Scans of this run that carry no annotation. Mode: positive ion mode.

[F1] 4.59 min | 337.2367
111.0807 999
277.2165 835
81.0702 788
95.0859 706
165.1274 647
93.0701 646
67.0548 616
83.0860 544
109.1013 539
133.1012 521
121.1011 513
147.1168 510
107.0859 500
55.0549 473
69.0704 431
296.2594 381
79.0546 350
149.1327 338

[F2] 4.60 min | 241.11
211.0599 999
225.1073 936
226.0832 682
210.0840 254
226.1091 198
196.0721 176
178.0578 171
57.0341 169
167.0699 153
193.0490 121
181.0490 111
208.0726 110
63.8890 97
241.1068 84
224.1040 83
212.0634 82
166.0624 76
183.0652 75

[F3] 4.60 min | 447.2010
192.0778 999
391.1379 739
207.0648 711
359.1123 646
406.1617 509
331.1165 315
360.1186 291
377.1226 262
223.0959 239
197.0803 238
224.1035 238
195.1013 234
211.0957 208
299.0907 170
371.1119 160
163.0386 157
182.0569 133
346.1399 132

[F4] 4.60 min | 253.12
238.0985 999
253.1222 698
235.1114 271
225.1273 241
193.0857 120
239.1038 111
133.0647 103
207.1167 77
211.1112 70
222.0877 61
207.0649 61
178.0620 60
220.0888 56
195.0647 53
221.0790 53
210.0866 50
223.0600 50
206.0567 43

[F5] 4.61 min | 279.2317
57.0706 999
81.0703 408
95.0858 404
67.0548 373
109.1013 263
127.1117 253
93.0702 185
121.1011 180
135.1166 168
69.0704 155
107.0857 143
83.0860 128
149.1325 93
79.0546 85
119.0854 81
55.0549 80
149.0231 79
137.0960 67

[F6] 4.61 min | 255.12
240.0987 999
225.0754 710
193.0493 359
239.1029 162
212.0674 120
167.0699 114
195.1018 105
192.0777 104
227.1068 102
241.1021 101
227.0863 100
63.8883 62
207.0648 61
226.0787 57
72.0813 54
180.0779 52
184.0728 48
57.0342 48

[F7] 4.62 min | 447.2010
192.0779 999
207.0650 641
197.0806 551
359.1122 541
391.1383 506
360.1175 367
193.0815 317
406.1617 294
331.1174 284
392.1421 272
224.1029 268
223.0961 262
195.1014 242
208.0697 234
377.1222 214
211.0963 205
163.0387 187
180.0775 152

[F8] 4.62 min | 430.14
414.1093 999
430.1361 926
415.1125 434
416.1159 46
399.0839 32
386.1134 26
207.0650 23
385.1272 21

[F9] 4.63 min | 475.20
227.0911 999
212.0676 818
167.0701 474
235.0961 436
413.1234 390
221.0805 194
139.0752 192
197.0440 181
443.1697 166
385.1275 146
184.0732 142
395.1115 140
225.0757 131
261.1125 129
428.1445 118
197.0810 117
175.0753 108
457.1274 104

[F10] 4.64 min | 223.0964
163.0750 999
191.0699 843
192.0775 707
176.0465 382
177.0543 340
155.9743 254
148.0516 236
135.0802 211
131.0490 206
223.0956 197
103.0544 188
177.9559 186
95.0494 176
195.1014 166
207.0646 154
107.0494 146
209.0801 130
121.0647 122

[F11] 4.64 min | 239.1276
224.1038 999
209.0804 328
177.0543 210
179.0699 118
225.1072 109
196.0726 86
208.1090 80
207.0650 72
239.1265 65
211.0958 62
194.0569 60
198.0882 55
151.0750 55
195.0647 53
192.0774 52
193.0493 51
183.0651 50
193.0858 40

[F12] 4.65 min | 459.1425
459.1430 999
429.0960 398
426.1087 172
444.1195 165
352.1090 95
430.0989 84
398.1144 74
427.1117 40
416.1235 37
445.1234 31
415.1161 30
370.1180 29
399.1171 24
411.0864 21
431.1464 21
443.1131 18
353.1117 16
401.1056 15

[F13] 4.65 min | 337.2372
81.0703 999
277.2160 956
111.0806 923
93.0702 754
165.1270 715
67.0548 699
147.1165 695
95.0857 631
121.1012 579
83.0857 543
69.0705 535
133.1009 525
107.0858 496
79.0546 395
149.1326 391
55.0548 388
99.0807 387
105.0700 368

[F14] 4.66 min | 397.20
255.1012 999
281.1169 385
361.1790 341
227.1063 316
253.1220 301
379.1902 294
256.1075 212
239.1062 198
241.1217 189
333.1844 168
351.1955 157
269.1166 119
267.1017 116
98.0967 114
301.1218 109
318.1246 104
346.1562 97
319.1320 96

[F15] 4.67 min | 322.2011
304.1902 999
286.1796 698
258.1848 297
260.2004 296
322.2009 264
276.1954 230
164.1068 168
210.1121 158
305.1945 105
287.1827 96
261.2038 37
182.1175 36
259.1878 34
95.0858 30
220.1326 23
93.0699 22
109.1015 22

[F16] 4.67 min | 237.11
206.0934 999
191.0700 899
163.0751 574
223.0960 396
192.0773 269
207.0991 182
237.1111 131
205.0857 126
176.0827 109
195.1015 100
213.9227 80
176.0466 80
177.0908 79
207.0658 75
222.0521 67
223.0621 62
222.0872 57
190.0620 52

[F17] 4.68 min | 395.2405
98.0966 999
311.1166 549
395.2405 203
182.1540 129
335.2183 126
312.1186 67
195.0995 62
99.1000 42
69.0703 32
221.1143 21
57.0704 21

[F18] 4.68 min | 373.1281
177.0543 999
149.0594 880
133.0646 661
161.0594 323
105.0701 252
165.0544 205
153.0542 191
193.0494 188
147.0439 159
131.0491 154
178.0615 152
149.0235 135
215.0703 129
106.0414 114
357.0955 100
163.0394 97
339.0855 86
163.0752 78

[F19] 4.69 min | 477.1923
293.1165 999
235.0959 750
263.0908 635
265.1218 521
197.0806 411
433.1633 386
434.1695 360
207.0649 256
449.1970 177
294.1192 151
266.1259 103
211.0961 101
402.1467 99
220.0728 97
419.1458 96
264.0957 89
201.0907 88
236.0995 87

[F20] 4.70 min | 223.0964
163.0750 999
191.0699 517
192.0775 357
131.0490 239
103.0543 228
135.0803 185
107.0492 177
148.0516 172
155.9744 163
177.0543 141
223.0956 130
177.9561 120
176.0466 103
195.1013 86
164.0786 84
207.0648 82
133.0648 74
105.0701 72

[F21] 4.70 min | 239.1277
224.1038 999
209.0803 328
179.0700 220
177.0541 175
193.0490 116
196.0728 114
207.0653 106
225.1073 97
151.0751 86
208.1093 76
183.0650 73
211.0957 65
193.0858 63
164.0465 62
192.0767 61
198.0884 60
192.0411 58
239.1242 57

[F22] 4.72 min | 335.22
335.2191 999
81.0702 94
317.2073 90
95.0859 76
107.0856 62
109.1011 62
93.0704 58
135.1166 56
67.0547 50
69.0703 44
113.0743 37
83.0860 37

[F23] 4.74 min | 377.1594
183.0648 999
165.0907 658
184.0725 597
123.0441 417
95.0494 372
168.0414 372
133.0646 335
155.0700 316
169.0493 279
140.0467 249
178.0984 208
199.0602 202
320.0889 197
150.0672 194
105.0698 192
65.0770 142
124.0521 134
330.1095 119

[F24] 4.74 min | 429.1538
183.0649 999
414.1081 520
399.1057 451
383.1117 356
367.0798 195
211.0597 185
339.0851 175
231.1010 172
323.0905 169
368.0853 140
351.0862 138
216.0781 136
177.0543 124
353.1018 111
400.1106 111
221.0423 105
167.0698 97
415.1079 81

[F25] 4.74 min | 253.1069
193.0857 999
133.0646 949
178.0622 617
207.0647 547
222.0881 454
210.0883 443
195.0649 413
221.0804 382
206.0570 333
179.0698 307
223.0597 298
194.0928 237
163.0388 234
191.0337 210
161.0594 192
162.0672 181
167.0700 171
189.0541 133

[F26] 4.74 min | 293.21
151.1115 999
95.0494 779
293.2103 716
81.0703 645
95.0858 578
67.0547 430
93.0701 399
163.1116 348
107.0857 321
55.0549 290
109.1013 286
149.0959 269
119.0854 259
105.0701 246
133.1009 240
71.0860 239
109.0647 239
127.1117 238

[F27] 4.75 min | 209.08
149.0595 999
177.0544 622
121.0648 216
168.0778 187
209.0803 122
117.9595 87
194.0937 84
178.0601 84
167.0701 70
177.0863 65
150.0629 65
181.0856 61
106.0414 60
93.0701 50
163.0388 44
153.0544 44
203.9377 40
163.0749 39

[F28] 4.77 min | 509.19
437.1703 999
509.1866 620
294.0840 457
462.1778 450
438.1750 426
480.1883 419
447.1541 395
422.1466 367
452.1946 354
293.0808 330
225.0909 315
201.0908 305
226.0943 274
465.1680 196
202.0941 191
481.1913 184
475.1492 181
423.1522 178

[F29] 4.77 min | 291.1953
291.1946 999
81.0703 582
149.0958 485
93.0702 472
95.0858 460
79.0547 445
119.0855 443
67.0548 429
107.0493 420
273.1851 316
121.1012 312
105.0701 310
107.0859 309
135.0803 301
97.0649 292
109.1013 284
161.0960 281
147.0802 273

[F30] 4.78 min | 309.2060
309.2054 999
291.1949 285
81.0703 208
95.0859 167
71.0861 137
67.0548 129
93.0701 124
107.0857 107
69.0704 95
193.1224 93
111.0442 91
121.1012 91
83.0859 86
55.0549 85
119.0856 84
137.0961 83
133.1010 83
109.1012 82

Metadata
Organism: Euphorbiaceae
Mass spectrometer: Q-Exactive Plus
Preparation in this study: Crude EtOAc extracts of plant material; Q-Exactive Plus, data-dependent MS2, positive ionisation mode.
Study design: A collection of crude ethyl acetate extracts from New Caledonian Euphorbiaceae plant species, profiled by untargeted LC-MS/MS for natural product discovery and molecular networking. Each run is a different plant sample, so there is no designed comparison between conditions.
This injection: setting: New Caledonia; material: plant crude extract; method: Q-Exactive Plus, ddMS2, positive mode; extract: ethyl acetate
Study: New Caledonian Euphorbiaceae part1
